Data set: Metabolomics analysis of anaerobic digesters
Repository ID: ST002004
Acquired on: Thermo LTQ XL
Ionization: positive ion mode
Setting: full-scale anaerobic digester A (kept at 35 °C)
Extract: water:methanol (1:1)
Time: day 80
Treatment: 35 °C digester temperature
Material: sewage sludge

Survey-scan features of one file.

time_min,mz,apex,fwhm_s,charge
9.57,310.092,1.3e4,39,-
9.57,241.049,9.0e3,6,-
9.57,237.090,8.3e3,5,-
9.59,81.988,3.7e4,13,-
9.59,260.044,1.5e4,46,-
9.59,98.975,1.0e4,17,-
9.60,286.128,1.2e4,20,-
9.60,720.413,1.0e4,14,-
9.60,150.094,9.0e3,22,-
9.60,164.099,7.8e3,18,-
9.62,268.097,3.1e4,13,-
9.62,683.882,1.3e4,10,-
9.62,324.061,8.7e3,16,-
9.63,118.086,1.3e5,8,-
9.63,203.138,7.0e4,11,-
9.63,326.067,3.8e4,8,-
9.63,511.214,8.8e3,9,-
9.63,200.019,8.4e3,8,-
9.65,343.003,2.0e4,15,-
9.65,145.108,1.9e4,7,-
9.65,467.187,1.4e4,9,-
9.65,297.991,1.3e4,14,-
9.65,164.116,1.3e4,7,-
9.65,286.126,1.2e4,14,-
9.66,178.125,3.5e4,37,-
9.66,333.061,2.4e4,14,-
9.66,334.053,2.2e4,16,-
9.66,709.445,1.3e4,21,-
9.66,493.649,1.1e4,25,-
9.66,269.096,8.0e3,8,-
9.68,305.047,1.0e5,19,-
9.68,316.063,3.2e4,13,-
9.68,222.151,1.2e4,20,-
9.68,274.273,9.7e3,20,-
9.68,333.089,7.6e3,4,-
9.69,164.114,4.5e4,5,-
9.71,164.107,5.4e4,10,-
9.71,260.160,2.5e4,16,-
9.71,309.098,2.4e4,21,-
9.71,204.141,2.3e4,65,-
9.71,222.005,1.6e4,17,-
9.71,307.042,1.1e4,13,-
9.71,223.074,8.1e3,17,-
9.72,332.058,3.3e5,16,-
9.72,165.109,1.5e5,21,-
9.72,74.096,1.4e5,35,-
9.72,322.073,6.0e4,19,-
9.72,370.013,3.2e4,11,-
9.72,354.039,1.9e4,16,-
9.72,221.095,9.5e3,9,-
9.74,219.017,6.7e4,45,-
9.74,260.044,1.5e4,7,-
9.74,299.036,1.4e4,15,-
9.74,289.113,1.4e4,32,-
9.74,72.080,1.4e4,13,-
9.74,200.027,1.1e4,4,-
9.74,306.263,9.0e3,41,-
9.75,382.028,9.5e3,10,-
9.75,262.025,9.0e3,8,-
9.75,269.100,8.9e3,5,-
9.77,325.072,5.9e4,24,-
9.77,224.070,4.9e4,11,-
9.77,349.084,3.7e4,16,-
9.77,104.992,3.6e4,21,-
9.77,212.086,2.0e4,37,-
9.77,419.276,1.3e4,25,-
9.77,731.460,1.3e4,7,-
9.77,391.284,1.2e4,24,-
9.77,131.162,1.1e4,10,-
9.77,218.943,9.6e3,9,-
9.77,256.939,9.1e3,23,-
9.77,327.028,8.9e3,6,-
9.77,146.095,8.0e3,6,-
9.77,571.220,7.9e3,5,-
9.77,314.047,7.8e3,18,-
9.78,165.109,1.6e5,6,-
9.78,384.082,2.8e4,15,-
9.78,523.301,9.1e3,10,-
9.78,243.287,9.1e3,35,-
9.78,204.016,8.5e3,11,-
9.80,286.044,9.4e3,19,-
9.80,324.075,9.0e3,12,-
9.81,270.093,9.4e3,18,-
9.81,753.472,8.8e3,6,-
9.83,308.095,3.1e5,38,1
9.83,88.075,1.5e5,87,-
9.83,240.999,1.8e4,47,-
9.83,247.057,1.4e4,6,-
9.83,183.047,1.4e4,14,-
9.83,286.183,9.1e3,4,-
9.84,197.059,4.1e4,9,-
9.84,286.097,1.5e4,18,-
9.84,305.087,1.3e4,20,-
9.84,105.042,1.2e4,7,-
9.84,246.145,9.5e3,5,-
9.84,156.041,9.2e3,7,-
9.86,609.175,2.8e4,13,-
9.86,104.107,1.3e4,41,-
9.87,263.178,1.1e5,4,-
9.87,449.216,9.6e4,4,-
9.87,281.189,7.0e4,4,-
9.87,81.988,2.3e4,4,-
9.87,363.005,1.5e4,4,-
9.87,378.979,1.1e4,4,-
9.89,165.109,2.9e5,5,-
9.89,330.151,3.7e4,6,-
9.89,289.113,1.8e4,38,-
9.89,146.099,1.5e4,5,-
9.89,59.061,1.3e4,6,-
9.89,268.081,8.0e3,4,-
9.90,343.022,1.5e4,10,-
9.90,326.053,1.3e4,4,-
9.91,320.085,2.7e4,4,-
9.91,164.121,1.2e4,12,-
9.91,77.071,8.2e3,9,-
9.93,288.121,9.1e3,8,-
9.94,303.029,1.9e4,10,-
9.94,643.084,1.6e4,10,-
9.94,115.086,1.3e4,9,-
9.94,320.011,1.2e4,4,-
9.96,303.094,3.5e4,11,-
9.96,303.021,2.2e4,6,-
9.96,303.032,1.9e4,9,-
9.96,303.014,1.1e4,6,-
9.96,320.063,9.7e3,8,-
9.97,146.094,1.2e4,5,-
9.99,605.127,2.9e5,11,1
9.99,451.065,1.8e4,10,-
9.99,362.105,1.1e4,23,-
10.00,307.059,2.6e4,16,-
10.00,622.655,1.2e4,12,-
10.00,361.120,1.2e4,21,-
10.00,269.098,1.1e4,14,-
10.00,304.295,9.0e3,4,-
10.02,279.159,1.7e4,22,-
10.03,630.669,2.7e4,9,-
10.03,303.045,2.5e4,19,-
10.03,320.110,2.4e4,10,-
10.03,320.120,1.7e4,6,-
10.03,269.106,1.2e4,24,-
10.03,77.071,9.5e3,7,-
10.05,303.042,3.6e4,13,-
10.05,303.090,3.3e4,20,-
10.05,370.295,2.2e4,19,-
10.05,303.036,2.0e4,21,-
10.05,151.096,1.3e4,12,-
10.05,84.649,7.9e3,4,-
10.06,303.144,2.9e4,17,-
10.06,302.992,2.7e4,11,-
10.06,303.040,2.4e4,19,-
10.06,305.076,2.0e4,11,-
10.06,320.079,1.7e4,12,-
10.06,613.640,1.5e4,10,-
10.06,303.115,1.2e4,11,-
10.08,189.123,3.0e4,14,-
10.08,343.019,2.1e4,22,-
10.09,268.103,9.5e4,34,-
10.09,320.103,6.5e4,19,-
10.09,320.086,5.7e4,16,-
10.09,286.105,4.2e4,4,-
10.09,303.088,2.6e4,15,-
10.09,286.125,2.2e4,17,-
10.09,458.346,2.1e4,19,-
10.09,303.124,1.6e4,11,-
10.11,286.106,4.8e4,17,-
10.11,414.321,2.6e4,15,-
10.12,320.107,2.4e4,9,-
10.12,303.119,1.1e4,7,-
10.14,346.163,3.2e4,4,-
10.14,164.079,1.0e4,9,-
10.15,570.163,4.7e4,36,-
10.15,164.103,2.7e4,11,-
10.15,303.094,1.7e4,7,-
10.15,285.973,1.1e4,31,-
10.15,320.116,1.1e4,7,-
10.15,195.122,1.0e4,24,-
10.17,150.094,2.1e4,5,-
10.17,306.075,2.0e4,5,-
10.17,164.119,1.7e4,22,-
10.17,222.112,1.4e4,9,-
10.17,274.274,1.4e4,20,-
10.17,164.140,8.4e3,8,-
10.18,64.015,1.5e5,10,-
10.18,268.097,6.2e4,12,-
10.18,364.091,2.7e4,22,-
10.18,303.099,1.9e4,19,-
10.18,303.103,1.7e4,11,-
10.18,301.051,9.1e3,8,-
10.19,165.109,2.5e5,11,-
10.19,304.063,2.4e4,12,-
10.19,326.065,2.1e4,18,-
10.21,229.154,2.4e4,13,-
10.21,572.159,1.1e4,17,-
10.22,286.121,4.6e4,27,-
10.22,286.097,1.5e4,11,-
10.24,382.041,2.6e4,9,-
10.25,341.023,3.3e5,35,1
10.25,286.107,4.8e4,19,-
10.25,286.129,2.1e4,13,-
10.25,571.220,1.7e4,14,-
